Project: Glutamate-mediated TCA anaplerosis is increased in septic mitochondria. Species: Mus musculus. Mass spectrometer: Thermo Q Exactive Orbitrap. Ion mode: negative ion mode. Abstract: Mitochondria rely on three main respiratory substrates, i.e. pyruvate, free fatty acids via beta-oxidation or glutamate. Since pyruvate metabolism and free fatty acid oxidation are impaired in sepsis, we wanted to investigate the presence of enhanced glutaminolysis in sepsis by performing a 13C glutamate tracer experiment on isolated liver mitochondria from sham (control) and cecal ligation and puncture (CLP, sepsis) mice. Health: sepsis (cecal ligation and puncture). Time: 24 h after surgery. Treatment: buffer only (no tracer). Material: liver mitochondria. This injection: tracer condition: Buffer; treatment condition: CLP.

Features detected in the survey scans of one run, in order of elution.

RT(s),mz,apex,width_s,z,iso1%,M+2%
56,156.991,3.3e6,2,-,-,-
56,166.073,1.8e6,15,1,6,-
56,265.100,1.5e6,11,1,8,-
56,386.174,6.9e5,6,1,13,-
56,266.173,4.6e5,10,-,-,-
56,625.188,2.6e5,10,1,23,-
57,323.147,4.6e5,10,1,15,-
58,216.136,2.6e6,11,1,10,-
58,184.137,1.4e6,12,1,6,-
58,227.102,1.4e6,9,1,8,-
58,131.083,1.3e6,11,-,-,-
58,127.002,9.7e5,10,1,3,-
58,173.105,8.7e5,12,1,9,-
58,140.121,8.4e5,11,1,6,-
58,142.976,4.7e5,10,-,-,-
58,120.067,4.5e5,13,-,-,-
58,273.158,4.3e5,12,-,-,-
58,238.995,3.7e5,8,-,-,-
58,213.086,3.4e5,10,-,-,-
58,266.141,3.1e5,9,-,-,-
58,230.152,2.1e5,12,-,-,-
58,403.002,1.9e5,7,-,-,-
58,418.976,3.8e5,7,1,12,15
58,320.998,3.5e5,8,1,11,-
58,298.140,2.4e5,9,-,-,-
58,253.142,2.3e5,10,-,-,-
59,243.076,7.7e5,9,1,8,-
59,182.093,3.5e5,12,-,-,-
59,313.163,2.9e5,10,1,11,-
59,336.972,4.0e5,8,1,12,-
59,434.950,3.3e5,7,1,15,21
60,283.030,4.1e5,9,1,11,14
60,299.004,2.8e5,8,1,13,-
60,287.111,2.1e5,8,-,-,-
60,352.946,2.2e5,8,-,-,-
60,516.953,1.9e5,7,-,-,-
61,158.989,3.6e5,10,-,-,-
61,180.084,2.4e5,10,-,-,-
62,181.092,2.2e6,12,-,-,-
62,244.142,3.4e5,12,-,-,-
62,180.092,1.9e5,11,1,20,-
62,244.168,2.0e6,11,1,12,-
62,232.131,8.5e5,12,1,11,-
62,202.120,7.3e5,12,-,-,-
62,187.011,5.1e5,23,-,-,-
62,260.137,3.3e5,12,1,9,-
62,242.152,2.4e5,12,-,-,-
63,202.027,8.0e5,13,-,-,-
63,246.147,4.3e5,12,-,-,-
63,184.073,3.3e5,10,-,-,-
63,274.153,2.3e5,13,-,-,-
63,216.100,2.0e5,10,-,-,-
64,272.174,4.1e5,11,1,15,9
64,170.058,1.8e5,11,-,-,-
65,287.137,4.7e5,10,1,13,-
65,225.100,3.9e5,13,1,11,-
65,276.140,2.8e5,11,1,13,-
65,246.110,2.3e5,10,-,-,-
66,154.063,2.2e6,12,1,6,-
66,255.111,3.9e5,15,-,-,-
66,241.095,2.7e5,12,-,-,-
66,276.121,1.8e5,11,-,-,-
67,258.183,1.3e6,16,-,-,-
67,263.098,3.3e5,7,1,13,-
67,314.981,2.6e5,10,-,-,-
67,308.163,2.4e5,13,-,-,-
67,253.132,2.3e5,29,-,-,-
68,303.089,1.8e5,10,-,-,-
68,202.988,1.3e6,13,1,5,-
68,286.190,5.2e5,19,1,13,-
68,299.007,5.0e5,13,1,10,-
68,374.994,4.8e5,7,1,13,-
68,189.980,3.5e5,10,-,-,-
68,336.169,2.5e5,15,-,-,-
68,359.016,2.3e5,9,-,-,-
69,174.993,2.8e5,12,-,-,-
69,220.997,2.8e5,10,-,-,-
69,192.959,1.8e5,13,-,-,-
71,141.017,2.9e6,7,-,-,-
71,231.979,3.0e5,13,-,-,-
71,249.979,2.2e5,19,-,-,-
72,189.068,4.2e5,7,1,9,-
73,746.284,4.6e5,5,1,29,9
73,806.304,2.3e5,5,1,33,-
73,181.010,9.3e5,18,-,-,-
73,163.004,1.9e5,17,-,-,-
77,179.015,9.4e5,21,1,4,-
78,242.967,2.6e5,8,-,-,-
79,141.017,2.7e6,6,-,-,-
79,389.093,2.8e5,2,-,-,-
80,221.026,8.7e5,21,-,-,-
80,240.971,4.5e5,8,1,7,-
80,302.148,3.2e5,4,-,-,-
80,260.126,3.1e5,9,1,11,-
80,220.120,2.5e5,3,-,-,-
80,244.966,1.9e5,7,-,-,-
81,104.036,1.8e6,2,1,6,-
81,239.078,2.6e5,3,-,-,-
81,302.102,5.0e5,4,1,12,-
81,231.061,2.5e5,2,-,-,-
